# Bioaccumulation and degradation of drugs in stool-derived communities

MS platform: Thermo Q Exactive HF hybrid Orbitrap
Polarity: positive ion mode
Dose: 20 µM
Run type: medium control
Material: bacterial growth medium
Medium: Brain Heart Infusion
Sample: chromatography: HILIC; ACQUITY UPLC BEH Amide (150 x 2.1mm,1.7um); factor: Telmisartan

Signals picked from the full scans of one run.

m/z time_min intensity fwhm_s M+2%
227.1543 0.76 4.5e6 6 -
328.9155 0.76 1.6e6 9 -
317.0303 0.76 1.5e6 4 -
159.1129 0.76 1.3e6 7 -
247.1075 0.76 1.0e6 3 -
296.1354 0.76 8.4e5 6 -
359.2655 0.76 6.0e5 4 -
284.1969 0.76 5.1e5 7 -
376.0592 0.76 4.2e5 4 -
345.0793 0.76 3.7e5 2 -
138.9954 0.77 2.9e6 15 -
158.0813 0.77 2.3e6 4 -
186.9810 0.77 1.7e6 17 -
180.9899 0.77 1.7e6 15 -
291.1551 0.77 1.5e6 4 -
180.1020 0.77 1.2e6 3 -
211.1265 0.77 1.0e6 6 -
200.9958 0.77 9.8e5 13 -
287.8889 0.77 8.5e5 10 -
252.1232 0.77 8.3e5 6 -
130.1592 0.77 6.7e5 8 -
194.1039 0.77 6.6e5 4 -
235.1078 0.77 6.2e5 6 -
184.0968 0.77 6.1e5 4 -
168.0657 0.77 5.2e5 5 -
202.1075 0.77 4.8e5 7 -
226.0122 0.77 4.6e5 13 -
113.0712 0.77 4.1e5 6 -
473.1166 0.77 3.8e5 5 -
266.1501 0.77 3.6e5 4 -
169.9774 0.77 3.5e5 17 -
361.2086 0.77 3.3e5 4 -
176.0918 0.78 2.4e6 3 -
130.0864 0.78 2.0e6 6 -
257.1497 0.78 1.9e6 5 -
97.9691 0.78 1.3e6 15 -
261.1447 0.78 9.5e5 6 -
441.2710 0.78 9.2e5 5 -
335.0325 0.78 7.2e5 2 -
358.0569 0.78 7.1e5 5 -
89.5071 0.78 6.8e5 13 -
327.1552 0.78 6.2e5 7 -
280.1812 0.78 6.1e5 3 -
269.1134 0.78 6.0e5 3 -
425.9721 0.78 5.8e5 7 -
171.1129 0.78 4.7e5 9 -
305.8995 0.78 4.5e5 10 -
455.2865 0.78 4.4e5 7 -
434.1955 0.78 3.9e5 3 -
167.1544 0.78 3.7e5 11 -
98.5124 0.78 3.2e6 5 -
159.9693 0.78 2.0e6 14 -
113.9639 0.78 1.9e6 22 -
321.0694 0.78 1.2e6 4 -
280.0431 0.78 9.7e5 4 -
238.1074 0.78 8.7e5 7 -
210.1126 0.78 8.0e5 5 -
291.1342 0.78 7.7e5 8 -
255.1340 0.78 7.7e5 8 -
95.0608 0.78 7.0e5 7 -
283.1654 0.78 4.1e5 5 -
178.0863 0.78 4.0e5 7 -
319.1403 0.78 3.5e5 5 -
60.0450 0.79 3.5e6 7 -
197.0922 0.79 1.7e6 4 -
79.0356 0.79 1.1e6 2 -
336.1896 0.79 1.1e6 5 -
246.1337 0.79 5.1e5 6 -
110.5220 0.79 5.0e5 9 -
396.2130 0.79 4.7e5 4 -
236.0529 0.79 4.3e5 4 -
80.0277 0.79 4.2e5 6 -
123.0967 0.79 3.6e5 5 -
303.1552 0.79 3.5e5 9 -
112.0759 0.79 3.4e5 6 -
185.0970 0.80 4.5e6 4 -
80.0217 0.80 1.9e6 3 -
168.1132 0.80 1.6e6 4 -
437.1168 0.80 1.3e6 4 -
234.1337 0.80 8.2e5 2 -
111.0205 0.80 8.1e5 15 -
478.1434 0.80 3.7e5 3 -
268.1293 0.80 3.6e5 4 -
74.0971 0.80 3.6e6 4 -
279.1335 0.80 6.3e5 9 -
536.1060 0.80 4.2e5 2 -
464.1280 0.80 4.0e5 3 -
110.0651 0.81 2.0e6 4 -
271.1653 0.81 1.4e6 7 -
214.1419 0.81 1.0e6 6 -
423.1034 0.81 9.7e5 4 -
493.2658 0.81 7.9e5 6 -
252.1344 0.81 4.4e5 6 -
200.0854 0.81 4.2e5 6 -
270.0171 0.81 3.9e5 4 -
253.1533 0.81 3.7e5 7 -
307.9788 0.81 3.5e5 5 -
109.0227 0.81 3.4e5 9 -
266.1653 0.82 1.3e6 7 -
192.0690 0.82 1.2e6 7 -
129.0660 0.82 7.9e5 5 -
187.1078 0.82 6.7e5 5 -
366.2004 0.82 3.9e5 7 -
438.1197 0.82 3.5e5 4 -
274.2742 0.82 3.3e5 6 -
245.1498 0.82 1.7e6 7 -
175.1191 0.82 3.4e5 20 -
299.0326 0.83 1.7e6 6 -
277.1396 0.83 1.2e6 6 -
113.0348 0.83 9.6e5 4 -
328.1767 0.83 6.3e5 3 -
192.0767 0.83 6.3e5 5 -
153.1023 0.83 4.8e5 6 -
267.1326 0.83 4.4e5 6 -
88.1125 0.84 4.4e6 12 -
197.1109 0.84 2.8e6 6 -
344.2182 0.84 2.8e6 9 -
118.0654 0.84 1.8e6 25 -
116.1436 0.84 1.8e6 13 -
285.0169 0.84 1.7e6 4 -
326.0433 0.84 1.3e6 4 -
340.0590 0.84 8.8e5 5 -
294.0536 0.84 5.9e5 4 -
255.1705 0.84 5.5e5 7 -
139.9634 0.84 5.4e5 14 -
179.0794 0.84 4.0e5 4 -
398.0218 0.85 1.3e6 5 -
480.1546 0.85 9.7e5 3 -
466.1407 0.85 9.1e5 5 -
143.0816 0.85 6.6e5 6 -
252.0843 0.85 4.1e5 6 -
288.1919 0.85 3.8e5 7 -
509.1812 0.85 1.0e6 5 -
98.5124 0.86 3.1e6 9 -
115.0868 0.86 1.7e6 5 -
252.1496 0.86 1.6e6 6 -
268.1657 0.86 1.6e6 7 -
477.2438 0.86 1.4e6 3 -
328.0592 0.86 1.4e6 6 -
266.0903 0.86 1.1e6 5 -
280.0376 0.86 7.4e5 4 -
284.1007 0.86 6.3e5 6 -
337.1397 0.86 6.3e5 5 -
305.1132 0.86 5.0e5 8 -
345.2216 0.86 4.7e5 10 -
467.2868 0.86 3.7e5 10 -
237.1346 0.86 3.4e5 9 -
152.1305 0.86 3.4e5 5 -
136.0619 0.87 3.9e6 7 -
99.0556 0.87 3.4e6 5 -
172.0969 0.87 1.5e6 9 -
245.0958 0.87 1.3e6 2 -
152.0707 0.87 1.1e6 11 -
74.5233 0.87 1.0e6 6 -
209.1285 0.87 9.6e5 5 -
105.0702 0.87 9.5e5 7 -
254.1501 0.87 9.5e5 6 -
455.2616 0.87 9.0e5 5 -
481.1385 0.87 7.0e5 3 -
74.5247 0.87 6.5e5 6 -
113.1076 0.87 6.2e5 8 -
274.1187 0.87 6.1e5 6 -
369.0859 0.87 4.5e5 7 -
239.1027 0.87 4.1e5 5 -
171.0765 0.87 4.0e5 6 -
270.1814 0.87 3.6e5 11 -
579.1429 0.87 3.3e5 2 -
323.0802 0.87 2.1e6 6 14
233.1034 0.87 7.9e5 5 -
127.0503 0.87 5.9e5 5 -
257.1650 0.88 1.6e6 7 -
524.1805 0.88 1.1e6 4 -
177.1387 0.88 1.0e6 9 -
79.0351 0.88 6.8e5 3 -
141.0660 0.88 4.1e5 11 -
114.0552 0.89 3.3e6 6 -
183.0952 0.89 3.0e6 5 -
170.0813 0.89 1.8e6 7 -
379.1065 0.89 8.4e5 5 -
141.1023 0.89 7.9e5 7 -
539.2395 0.89 7.3e5 3 -
154.1591 0.89 4.7e5 10 -
339.0834 0.89 3.4e5 6 -
243.1486 0.89 3.4e6 8 -
523.1967 0.89 3.8e5 6 -
179.0452 0.89 3.8e5 5 -
383.1016 0.89 3.7e5 5 -
323.1271 0.89 3.5e5 7 -
131.0817 0.90 1.9e6 6 -
470.2615 0.90 1.7e6 4 -
491.2592 0.90 7.4e5 6 -
469.2776 0.90 5.9e5 5 -
539.1797 0.90 5.8e5 4 -
485.2601 0.90 3.9e5 3 -
338.0800 0.91 2.6e6 5 -
375.0674 0.91 3.3e5 4 -
282.1199 0.91 1.9e6 6 -
238.1188 0.91 1.0e6 6 -
538.1962 0.91 5.6e5 5 -
389.1007 0.91 4.5e5 3 -
216.0769 0.91 4.3e5 7 -
153.0642 0.91 4.0e5 6 -
86.0969 0.92 4.4e6 17 -
261.1270 0.92 3.7e6 11 -
238.1339 0.92 1.6e6 7 -
249.1346 0.92 1.1e6 7 -
215.0698 0.92 8.6e5 5 -
199.0871 0.92 6.7e5 9 -
223.1805 0.92 5.7e5 9 -
266.0516 0.92 5.1e5 4 -
487.2589 0.92 4.2e5 6 -
160.9646 0.92 3.2e5 2 -
210.1145 0.93 1.9e6 4 -
201.9911 0.93 1.0e6 4 -
193.0879 0.93 4.6e5 4 -
209.1181 0.93 3.9e5 4 -
214.0738 0.93 3.4e5 4 -
204.0868 0.93 3.9e6 7 -
342.0750 0.93 7.4e5 6 -
337.0960 0.93 4.2e5 7 -
501.1644 0.93 3.9e5 2 -
210.1684 0.93 3.2e5 8 -
144.0809 0.94 4.9e5 10 -
483.2932 0.94 4.8e5 8 -
516.1642 0.94 4.3e5 3 -
258.0740 0.95 7.4e5 4 -
175.1231 0.95 5.0e5 6 -
202.1075 0.95 9.1e5 4 -
192.0879 0.95 7.6e5 6 -
515.1805 0.95 7.3e5 4 -
163.0867 0.95 7.2e5 9 -
493.1480 0.95 4.8e5 3 -
164.0707 0.95 4.7e5 6 -
262.1302 0.95 4.4e5 10 -
280.0381 0.95 3.5e5 7 -
204.1232 0.96 4.5e6 5 -
116.0709 0.96 3.5e6 9 -
294.1184 0.96 3.4e6 6 -
182.0813 0.96 2.8e6 7 -
72.0813 0.96 2.5e6 42 -
226.0686 0.96 2.4e6 6 -
209.1650 0.96 1.6e6 13 -
226.1268 0.96 1.6e6 9 -
158.1177 0.96 1.1e6 25 -
315.0639 0.96 1.1e6 4 -
129.0660 0.96 1.0e6 6 -
483.2428 0.96 5.6e5 4 -
200.1394 0.96 5.5e5 7 -
162.0761 0.96 5.3e5 4 -
485.2767 0.96 5.2e5 6 -
265.1177 0.96 5.1e5 12 -
369.1655 0.96 3.9e5 7 -
200.1646 0.96 3.4e5 53 -
337.1758 0.96 3.2e5 13 -
154.9903 0.97 2.0e6 8 -
249.1236 0.97 8.7e5 8 -
223.1442 0.97 7.3e5 6 -
270.0950 0.97 5.0e5 10 -
313.1759 0.97 4.1e5 7 -
274.0121 0.97 3.6e5 6 -
448.1376 0.97 3.5e5 3 -
265.0007 0.97 1.3e6 3 -
200.0919 0.97 1.1e6 9 -
455.1228 0.97 4.9e5 7 -
267.0012 0.97 3.6e5 4 -
356.2182 0.98 3.8e6 6 -
190.1075 0.98 2.9e6 6 -
300.1920 0.98 1.3e6 8 -
85.0401 0.98 1.2e6 6 -
505.2750 0.98 1.1e6 7 -
144.1020 0.98 9.0e5 9 -
151.0424 0.98 7.4e5 4 -
291.9938 0.98 7.0e5 6 -
133.0319 0.98 7.0e5 4 -
283.1089 0.98 6.6e5 11 -
306.0274 0.98 6.5e5 3 -
60.5379 0.98 5.1e5 9 -
250.9672 0.98 4.6e5 6 -
197.1286 0.99 2.8e6 10 -
280.1060 0.99 2.1e6 10 -
398.0648 0.99 1.5e6 5 13
414.0960 0.99 1.2e6 5 -
205.0643 0.99 1.1e6 8 -
386.0646 0.99 8.3e5 5 -
60.5369 0.99 7.5e5 9 -
413.1120 0.99 6.9e5 4 -
100.0397 0.99 5.7e5 3 -
378.2011 0.99 5.4e5 9 -
373.2448 0.99 5.2e5 8 -
434.2456 0.99 4.8e5 11 -
573.1886 0.99 3.2e5 5 -
129.1024 0.99 2.3e6 5 -
257.1497 0.99 2.2e6 12 -
269.1497 0.99 7.6e5 7 -
371.0539 0.99 6.9e5 4 -
470.1701 0.99 6.3e5 2 -
146.0813 0.99 6.0e5 8 -
233.0592 0.99 5.3e5 6 -
449.2165 0.99 4.3e5 14 -
213.9798 1.00 3.2e6 5 -
169.0795 1.00 2.1e6 7 -
287.2079 1.00 1.3e6 10 -
224.1183 1.00 1.0e6 7 -
456.3184 1.00 9.2e5 9 -
345.0381 1.00 5.4e5 5 -
107.0607 1.00 5.1e5 6 -
144.1384 1.00 4.8e5 10 -
273.0170 1.00 4.6e5 6 -
164.0741 1.00 4.6e5 5 -
223.1078 1.00 4.6e5 9 -
253.0112 1.00 3.3e5 6 -
218.1025 1.00 3.2e5 9 -
433.2425 1.01 2.3e6 13 -
98.5124 1.01 1.9e6 12 -
357.0382 1.01 1.8e6 5 -
231.9904 1.01 7.9e5 5 -
268.1180 1.01 5.1e5 13 -
173.0922 1.01 4.9e5 7 -
291.1343 1.01 3.7e5 10 -
390.2026 1.01 3.6e5 10 -
298.1163 1.01 1.3e6 6 -
174.0762 1.01 7.4e5 8 -
375.2606 1.01 3.7e5 9 -
352.1845 1.02 1.8e6 9 -
277.1185 1.02 1.7e6 5 -
345.1660 1.02 9.9e5 7 -
144.0656 1.02 7.5e5 9 -
161.0922 1.02 3.2e5 3 -
146.1177 1.03 2.4e6 4 -
259.1078 1.03 1.2e6 9 -
265.1912 1.03 9.6e5 6 -
165.1024 1.03 5.3e5 28 -
205.0973 1.03 4.6e5 4 -
243.1130 1.03 4.4e5 7 -
299.1604 1.03 3.8e5 10 -
368.1585 1.03 3.5e5 15 -
195.0952 1.03 3.2e5 4 -
184.0970 1.03 1.2e6 5 -
289.1758 1.03 7.5e5 10 -
188.0918 1.03 7.1e5 4 -
450.2405 1.03 3.8e5 7 -
309.1442 1.03 3.6e5 8 -
277.0856 1.03 3.2e5 6 -
217.1183 1.04 6.5e5 8 -
127.0868 1.04 3.3e5 9 -
197.0924 1.05 3.3e6 6 -
139.0503 1.05 1.3e6 4 -
228.0869 1.05 6.7e5 6 -
465.1073 1.05 6.0e5 3 -
522.1651 1.05 4.8e5 3 -
472.3132 1.05 4.1e5 10 -
465.2114 1.05 3.5e5 10 -
296.1596 1.05 3.3e5 11 -
449.2372 1.05 1.6e6 9 -
128.1072 1.05 1.0e6 11 -
212.1282 1.05 8.7e5 11 -
154.0500 1.05 6.5e5 4 -
359.0361 1.05 4.5e5 5 -
239.1009 1.05 3.6e5 6 -
142.0864 1.05 3.4e5 8 -
245.1497 1.06 2.2e6 9 -
140.0707 1.06 2.1e6 17 -
186.1238 1.06 2.1e6 7 -
440.2145 1.06 1.3e6 5 -
236.1006 1.06 9.2e5 6 -
363.0752 1.06 9.1e5 4 -
141.0853 1.06 5.6e5 6 -
241.1184 1.06 4.4e5 6 -
230.1400 1.06 3.5e5 7 -
322.0487 1.07 4.1e6 5 8
507.1178 1.07 1.8e6 3 -
229.0642 1.07 7.9e5 6 -
158.1289 1.07 6.5e5 7 -
271.1290 1.07 3.4e5 14 -
453.1983 1.07 3.1e6 4 -
222.0796 1.07 5.9e5 8 -
281.0221 1.07 4.0e5 5 -
365.0759 1.07 3.7e5 2 -
218.1540 1.07 3.6e5 61 -
261.0905 1.08 3.3e6 5 -
249.0847 1.08 1.7e6 3 -
138.0915 1.08 7.6e5 12 -
541.1054 1.08 7.4e5 4 -
274.1762 1.08 7.0e5 11 -
268.0728 1.08 6.0e5 6 -
240.1344 1.08 4.8e5 8 -
198.1238 1.09 3.9e6 7 -
229.1335 1.09 3.5e6 9 -
163.1231 1.09 3.3e6 7 -
233.1132 1.09 1.0e6 15 -
460.1804 1.09 8.0e5 3 -
283.1292 1.09 4.6e5 7 -
648.3278 1.09 4.2e5 13 -
312.1918 1.09 4.0e5 12 -
299.1756 1.09 3.2e5 4 -
258.1337 1.09 7.0e5 13 -
202.1227 1.09 6.3e5 92 -
473.2608 1.09 5.5e5 9 -
289.1548 1.09 3.8e5 15 -
185.0711 1.09 3.4e5 8 -
